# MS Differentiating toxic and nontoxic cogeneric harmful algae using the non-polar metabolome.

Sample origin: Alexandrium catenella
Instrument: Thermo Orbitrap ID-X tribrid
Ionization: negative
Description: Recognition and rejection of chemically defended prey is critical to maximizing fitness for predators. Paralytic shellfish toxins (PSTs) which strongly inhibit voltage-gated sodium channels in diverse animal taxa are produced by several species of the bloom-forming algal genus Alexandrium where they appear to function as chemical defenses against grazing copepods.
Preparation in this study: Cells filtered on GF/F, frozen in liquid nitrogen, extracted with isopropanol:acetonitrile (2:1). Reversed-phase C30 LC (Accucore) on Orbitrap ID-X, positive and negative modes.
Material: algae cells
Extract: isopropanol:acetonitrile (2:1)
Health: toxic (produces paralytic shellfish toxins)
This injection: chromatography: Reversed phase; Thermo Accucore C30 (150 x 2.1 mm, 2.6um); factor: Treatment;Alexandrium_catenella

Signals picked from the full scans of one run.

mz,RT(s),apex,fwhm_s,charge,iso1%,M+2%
738.498,297,1.5e5,6,1,50,-
1027.566,297,1.1e5,4,1,78,-
845.545,297,1.1e5,5,-,-,-
173.436,297,8.7e4,4,-,-,-
1185.732,297,8.3e4,3,-,-,-
881.561,298,5.4e5,4,1,59,21
803.545,298,3.3e5,4,1,59,33
580.494,298,1.7e5,5,1,34,-
949.549,298,1.4e5,5,1,51,-
513.457,298,1.3e5,5,-,-,-
927.551,298,1.1e5,5,1,77,-
1285.763,298,2.2e5,4,1,74,36
483.009,298,9.4e4,42,-,-,-
176.998,298,8.5e4,32,-,-,-
1132.825,299,1.2e5,4,1,64,-
787.550,300,3.2e5,4,1,46,15
957.524,300,1.2e5,6,1,76,-
259.002,300,1.6e5,32,-,-,-
637.461,301,2.1e5,6,1,34,-
401.005,301,9.2e4,14,-,-,-
186.999,301,8.7e4,25,-,-,-
999.534,302,4.4e5,7,1,67,27
775.550,302,2.9e5,5,1,46,14
487.020,302,1.5e5,39,-,-,-
469.030,302,1.4e5,34,-,-,-
209.004,302,9.0e4,34,-,-,-
809.499,303,1.7e5,5,1,51,-
721.468,303,1.3e5,11,1,50,-
851.551,303,3.6e5,5,1,38,-
695.522,303,2.0e5,5,1,49,-
423.007,303,1.6e5,34,-,-,-
919.538,303,1.3e5,6,1,58,-
867.545,303,1.2e5,6,1,49,-
650.536,303,1.2e5,4,-,-,-
617.482,303,1.1e5,4,-,-,-
716.524,304,3.6e5,5,1,38,13
1069.663,304,3.0e5,4,1,65,22
1013.550,304,2.2e5,5,1,84,36
345.104,305,2.0e5,16,-,-,-
797.615,305,2.0e5,4,1,35,-
373.010,305,1.9e5,34,-,-,-
702.500,305,1.7e5,5,-,-,-
765.531,305,8.2e4,10,-,-,-
771.484,305,2.8e5,5,1,53,-
315.007,305,9.2e4,79,-,-,-
773.467,305,8.2e4,5,-,-,-
537.018,306,1.1e5,33,-,-,-
1005.683,306,3.1e5,4,1,68,26
971.666,306,2.4e5,8,1,56,-
358.994,306,1.4e5,29,-,-,-
972.715,306,1.1e5,9,-,-,-
705.503,306,1.0e5,4,-,-,-
405.071,306,9.8e4,12,-,-,-
770.487,306,8.3e4,6,-,-,-
299.099,307,4.5e5,14,1,10,-
580.494,307,2.9e5,5,1,38,-
877.566,307,1.8e5,6,1,58,-
1045.681,307,1.6e5,12,-,-,-
192.989,307,1.4e5,43,-,-,-
776.514,307,1.1e5,4,-,-,-
353.004,307,9.8e4,45,-,-,-
662.536,307,1.5e5,5,1,51,-
729.512,308,3.9e5,6,1,24,-
639.484,308,2.1e5,6,1,63,-
799.482,308,1.7e5,4,1,54,-
583.038,308,1.2e5,19,-,-,-
479.091,308,1.0e5,11,-,-,-
728.516,308,8.9e4,6,-,-,-
952.595,308,4.1e5,8,-,-,-
1036.647,308,2.9e5,5,1,46,-
730.515,308,1.7e5,5,-,-,-
391.001,308,1.5e5,42,-,-,-
742.539,308,1.2e5,6,-,-,-
1046.685,308,1.1e5,13,1,42,-
587.013,308,8.4e4,49,-,-,-
797.499,309,1.8e5,5,1,55,-
405.017,309,1.5e5,32,-,-,-
769.547,310,5.0e5,5,1,45,12
708.540,310,1.3e5,3,-,-,-
640.552,310,1.2e5,6,1,52,-
204.989,310,1.4e5,34,-,-,-
953.598,310,1.3e5,8,1,35,-
455.014,310,1.3e5,43,-,-,-
619.019,310,8.9e4,29,-,-,-
951.591,311,5.5e5,9,-,-,-
1012.710,311,4.0e5,4,1,66,25
383.014,311,1.0e5,12,-,-,-
706.524,311,8.5e4,3,-,-,-
505.011,311,1.2e5,41,-,-,-
276.992,311,1.1e5,8,-,-,-
695.503,312,2.3e5,4,1,45,-
1227.670,312,1.3e5,6,1,61,-
419.032,312,1.1e5,32,-,-,-
368.999,312,8.9e4,6,-,-,-
236.996,312,8.7e4,33,-,-,-
795.563,312,2.3e5,6,1,49,-
749.534,313,3.4e5,6,1,50,-
1086.648,313,2.2e5,4,1,75,26
511.486,313,1.3e5,4,1,32,-
638.536,314,1.2e5,7,1,38,-
584.525,314,8.9e4,4,-,-,-
1856.348,315,4.4e5,4,1,142,91
940.645,315,3.1e5,6,1,61,28
1064.652,315,9.9e4,6,1,85,-
1161.820,315,8.3e4,6,1,85,-
635.489,315,4.4e5,3,1,38,-
1066.655,315,3.6e5,4,1,60,20
1253.974,315,2.0e5,4,1,75,36
1541.165,315,1.4e5,4,1,127,58
828.585,315,1.4e5,4,-,-,-
829.588,315,1.2e5,4,-,-,-
411.384,315,1.0e5,9,-,-,-
1279.973,316,1.1e5,3,1,75,-
1860.362,316,8.2e4,3,-,-,-
1544.021,316,5.2e5,4,1,111,76
1177.724,316,4.0e5,4,1,82,26
1490.058,316,2.2e5,3,1,136,73
571.497,316,1.3e5,6,-,-,-
959.539,316,9.1e4,7,-,-,-
551.034,316,9.0e4,16,-,-,-
969.556,317,1.7e5,6,1,95,-
890.633,317,1.0e5,4,-,-,-
968.547,317,9.1e4,4,-,-,-
158.975,317,5.6e5,3,-,-,-
764.581,317,4.5e5,6,1,45,11
1023.520,317,2.8e5,2,-,-,-
1684.082,317,2.0e5,4,1,107,75
747.484,318,4.2e5,4,1,41,-
746.487,318,1.0e5,4,-,-,-
1859.205,318,4.9e5,4,1,127,-
705.512,319,2.0e5,4,1,42,-
1132.826,319,1.8e5,5,1,89,43
173.435,319,1.6e5,8,-,-,-
1836.063,320,1.9e5,4,1,114,107
664.309,320,1.9e5,5,1,26,-
1571.041,320,1.7e5,3,1,50,-
793.474,320,1.4e5,3,-,-,-
1050.546,320,1.3e5,4,1,58,-
1008.535,320,1.1e5,3,1,67,-
1065.512,320,1.0e5,4,1,86,-
1570.037,320,9.3e4,5,-,-,-
1011.488,320,8.8e4,4,1,60,-
1096.682,320,1.7e5,6,-,-,-
200.859,320,1.4e5,9,-,-,-
1012.710,320,1.1e5,3,1,72,-
1085.529,320,1.1e5,4,1,55,-
1158.841,320,9.6e4,4,-,-,-
1069.667,321,3.8e5,6,1,67,25
1024.518,321,2.7e5,5,1,32,-
1089.504,321,1.3e5,6,1,94,44
773.499,321,1.2e5,4,1,47,-
843.546,321,1.2e5,4,-,-,-
1403.847,322,2.4e5,5,1,75,42
1095.679,322,2.1e5,6,-,-,-
722.503,322,1.4e5,4,-,-,-
1518.060,322,1.3e5,2,-,-,-
676.513,322,1.2e5,3,-,-,-
1592.038,322,1.1e5,3,-,-,-
248.961,322,1.0e5,3,-,-,-
775.558,323,4.9e5,4,1,58,-
905.652,323,4.8e5,5,1,60,26
796.503,323,2.6e5,4,-,-,-
929.493,323,2.5e5,5,1,53,34
986.558,323,1.6e5,3,-,-,-
1085.502,323,1.6e5,2,-,-,-
570.510,323,1.4e5,3,-,-,-
800.626,323,1.1e5,4,-,-,-
1833.047,323,8.2e4,4,-,-,-
971.665,323,3.5e5,5,1,56,-
1354.006,323,3.0e5,3,1,82,39
1163.709,323,2.3e5,7,-,-,-
871.634,323,1.9e5,7,-,-,-
843.490,323,1.8e5,4,-,-,-
993.510,323,1.5e5,8,-,-,-
712.506,323,1.1e5,4,-,-,-
1608.035,323,9.8e4,6,1,116,-
667.515,323,9.0e4,4,-,-,-
675.476,324,4.9e5,4,1,37,23
895.577,324,3.3e5,11,-,-,-
1326.012,324,1.4e5,4,1,89,-
626.536,324,1.0e5,5,-,-,-
1040.512,325,1.5e5,7,-,-,-
719.483,325,1.1e5,3,-,-,-
818.564,325,3.1e5,6,1,59,-
986.514,325,3.0e5,4,1,79,-
941.567,325,1.7e5,4,1,72,-
1868.051,325,1.4e5,3,1,95,-
924.522,325,1.1e5,4,-,-,-
1164.712,325,1.1e5,7,-,-,-
1081.507,325,1.1e5,3,-,-,-
351.007,325,9.4e4,11,-,-,-
991.505,326,5.1e5,7,1,76,-
1726.101,326,4.3e5,5,1,122,80
1848.046,326,3.3e5,3,1,169,89
817.561,326,2.5e5,5,-,-,-
172.830,326,1.7e5,6,-,-,-
895.506,326,1.4e5,6,1,49,56
925.504,326,1.1e5,5,1,59,-
924.512,326,9.5e4,8,-,-,-
1910.069,326,8.4e4,3,-,-,-
984.542,326,5.6e5,8,1,30,-
871.568,326,2.9e5,6,-,-,-
170.833,326,2.3e5,7,-,-,-
1002.553,326,1.5e5,6,1,42,-
1353.032,326,1.4e5,6,-,-,-
507.443,326,1.4e5,7,-,-,-
1752.117,326,1.3e5,3,1,86,-
1013.514,326,1.3e5,6,1,76,-
691.501,326,1.3e5,5,-,-,-
1893.074,326,1.2e5,7,-,-,-
467.284,326,1.2e5,5,-,-,-
1466.974,326,1.0e5,15,-,-,-
897.584,326,9.7e4,8,-,-,-
1680.093,326,9.5e4,6,1,135,84
1039.518,327,2.6e5,4,-,-,-
173.436,327,2.5e5,8,-,-,-
168.836,327,1.9e5,5,-,-,-
923.500,327,9.2e4,6,-,-,-
283.001,327,1.0e5,46,-,-,-
1749.087,327,1.0e5,3,-,-,-
923.519,327,9.1e4,3,-,-,-
913.535,328,3.4e5,5,1,79,-
1378.044,328,3.3e5,4,1,106,-
985.546,328,1.9e5,7,-,-,-
1380.021,328,1.9e5,5,-,-,-
952.546,328,1.5e5,6,-,-,-
1265.983,328,1.2e5,43,-,-,-
1635.071,328,1.1e5,3,-,-,-
1071.697,328,9.4e4,9,1,86,-
1045.682,328,1.9e5,9,1,81,-
858.595,328,1.8e5,6,1,63,-
887.626,328,1.2e5,4,1,75,-
1097.694,328,8.4e4,4,-,-,-
1059.493,329,2.1e5,9,1,71,33
1313.794,329,1.7e5,3,1,74,29
968.516,329,1.3e5,5,-,-,-
1011.569,329,1.1e5,6,-,-,-
1877.041,329,1.1e5,3,-,-,-
1039.692,329,9.0e4,4,1,75,-
837.568,330,3.9e5,4,1,60,-
1432.035,330,1.6e5,4,1,69,-
1381.025,330,1.6e5,7,1,54,-
1273.874,330,1.3e5,3,1,80,-
1406.037,330,4.0e5,4,1,79,37
1618.037,330,2.7e5,4,1,119,83
822.519,330,1.9e5,6,-,-,-
827.539,330,1.4e5,4,1,80,46
1027.566,330,1.1e5,4,1,93,-
1405.040,330,1.0e5,3,-,-,-
592.449,330,9.7e4,3,-,-,-
1025.550,330,8.5e4,3,1,61,-
881.575,331,2.1e5,4,1,58,-
896.580,331,1.7e5,11,-,-,-
595.542,331,1.3e5,5,-,-,-
495.443,331,1.1e5,3,-,-,-
294.950,331,1.1e5,7,-,-,-
1122.698,331,9.7e4,3,-,-,-
803.526,331,8.7e4,2,-,-,-
299.099,331,4.2e5,18,-,-,-
1019.501,331,9.9e4,4,-,-,-
248.961,332,3.9e5,14,-,-,-
345.104,332,2.1e5,19,-,-,-
408.991,332,1.0e5,5,-,-,-
955.655,332,9.5e4,6,-,-,-
1009.555,332,1.8e5,8,-,-,-
809.579,332,1.0e5,6,-,-,-
619.020,333,8.8e4,24,-,-,-
771.563,333,2.9e5,6,1,56,11
373.010,333,1.9e5,42,-,-,-
1010.558,334,1.7e5,7,-,-,-
527.016,334,8.8e4,23,-,-,-
969.549,335,2.0e5,3,-,-,-
212.911,335,1.8e5,7,-,-,-
401.005,335,8.7e4,18,-,-,-
759.488,335,1.3e5,4,-,-,-
1041.725,335,1.1e5,6,-,-,-
1035.532,335,9.4e4,5,1,64,-
485.005,335,8.4e4,9,-,-,-
1097.694,336,2.1e5,6,1,81,-
696.471,336,2.0e5,3,-,-,-
291.008,336,1.6e5,40,-,-,-
419.032,336,1.2e5,40,-,-,-
226.995,336,1.2e5,9,-,-,-
300.992,336,1.1e5,6,-,-,-
209.004,336,9.6e4,29,-,-,-
1453.862,336,8.5e4,5,1,58,-
628.484,336,5.5e5,4,1,22,-
1153.943,336,3.0e5,3,1,57,34
789.565,336,2.9e5,5,1,53,-
797.579,336,2.1e5,6,1,45,-
645.495,336,1.7e5,5,1,41,-
593.082,336,1.1e5,12,-,-,-
273.017,336,1.1e5,39,-,-,-
194.989,336,1.0e5,34,-,-,-
855.582,336,1.0e5,4,-,-,-
368.999,336,1.0e5,10,-,-,-
451.002,336,9.6e4,17,-,-,-
369.035,336,9.0e4,39,-,-,-
677.479,336,8.7e4,3,-,-,-
216.990,336,8.5e4,12,-,-,-
787.594,337,4.1e5,4,1,46,-
677.572,337,1.4e5,4,1,42,-
986.541,337,1.4e5,6,-,-,-
440.998,337,8.6e4,40,-,-,-
1179.958,337,3.8e5,3,1,89,33
1178.962,337,1.4e5,3,-,-,-
972.567,337,9.3e4,8,-,-,-
218.989,337,8.8e4,17,-,-,-
1156.651,338,9.5e4,6,1,53,-
1088.664,338,2.1e5,6,1,62,-
795.563,338,1.9e5,8,1,49,-
1011.571,339,3.5e5,5,1,72,21
805.620,339,3.2e5,5,1,48,16
1353.831,339,1.2e5,4,1,64,-
683.491,339,9.7e4,4,-,-,-
821.579,339,8.3e4,4,-,-,-
998.551,339,9.2e4,4,1,91,-
294.179,339,9.1e4,6,-,-,-
1091.992,339,9.1e4,4,1,98,-
1231.973,340,4.8e5,4,1,99,37
986.558,340,4.5e5,4,1,69,20
971.566,340,3.3e5,8,-,-,-
1204.977,340,3.2e5,6,-,-,-
975.944,340,2.9e5,4,1,78,-
1047.547,340,2.9e5,4,1,87,36
942.660,340,2.3e5,6,1,45,27
241.218,340,1.5e5,4,-,-,-
1177.981,340,1.3e5,3,1,67,-
1230.976,340,1.2e5,4,-,-,-
987.490,340,1.2e5,3,-,-,-
173.436,340,1.2e5,5,-,-,-
1752.459,340,1.2e5,2,1,69,-
320.998,340,1.1e5,33,-,-,-
1079.683,340,9.2e4,5,1,71,-
702.498,340,9.1e4,7,-,-,-
418.996,340,8.5e4,31,-,-,-
533.006,340,8.5e4,22,-,-,-
847.538,341,2.5e5,4,1,55,-
945.649,341,1.7e5,6,1,72,-
1086.783,341,1.7e5,4,1,72,-
601.460,341,1.7e5,5,1,43,43
681.531,341,1.4e5,4,-,-,-
809.594,341,1.2e5,5,1,53,-
541.449,341,8.3e4,3,-,-,-
293.176,341,4.7e5,9,-,-,-
745.578,341,4.2e5,3,1,73,-
981.524,341,4.1e5,6,1,67,-
1161.820,341,2.9e5,4,1,83,36
397.889,341,1.6e5,14,-,-,-
691.515,341,1.4e5,3,-,-,-
737.536,341,1.2e5,3,1,61,-
1158.841,341,1.1e5,4,1,92,-
685.486,341,9.9e4,3,-,-,-
907.667,341,9.5e4,3,-,-,-
665.409,341,9.4e4,6,-,-,-
351.008,341,9.2e4,19,-,-,-
213.015,341,9.0e4,12,-,-,-
1027.565,341,8.9e4,4,1,72,-
315.007,341,8.3e4,40,-,-,-
1018.530,342,5.5e5,3,1,64,18
969.560,342,4.1e5,3,-,-,-
971.665,342,3.7e5,4,1,52,-
595.542,342,3.3e5,4,1,42,-
542.491,342,2.7e5,4,1,35,-
781.544,342,1.3e5,5,1,54,-
949.498,342,1.3e5,6,1,82,-
703.494,342,1.2e5,6,-,-,-
727.507,342,1.2e5,4,-,-,-
659.487,342,1.1e5,3,-,-,-
316.948,342,1.0e5,17,-,-,-
547.399,342,9.2e4,3,-,-,-
405.071,342,8.6e4,15,-,-,-
593.487,342,3.2e5,4,1,32,-
518.473,342,1.6e5,6,-,-,-
433.012,342,1.0e5,24,-,-,-
590.408,342,1.0e5,3,-,-,-
665.496,342,9.7e4,8,-,-,-
611.033,342,9.0e4,30,-,-,-
180.973,342,8.3e4,8,-,-,-
591.404,343,2.1e5,4,-,-,-
564.408,343,1.8e5,4,-,-,-
1113.654,343,1.7e5,4,1,82,-
451.039,343,1.3e5,22,-,-,-
1460.000,343,1.2e5,4,1,112,74
541.488,343,1.1e5,4,-,-,-
731.527,343,9.1e4,6,-,-,-
1033.022,343,8.3e4,3,-,-,-
1464.042,343,5.5e5,3,1,115,70
723.484,343,5.2e5,10,1,45,-
565.405,343,2.6e5,4,1,28,-
965.676,343,1.3e5,5,1,82,-
939.660,343,1.2e5,4,1,59,-
1091.708,343,1.2e5,4,1,73,-
563.032,343,9.1e4,8,-,-,-
722.487,344,1.2e5,11,-,-,-
883.479,344,1.1e5,4,1,71,-
515.016,344,1.0e5,15,-,-,-
1001.533,344,9.4e4,5,1,41,-
1742.019,344,2.2e5,4,1,133,-
961.496,345,5.3e5,5,1,61,19
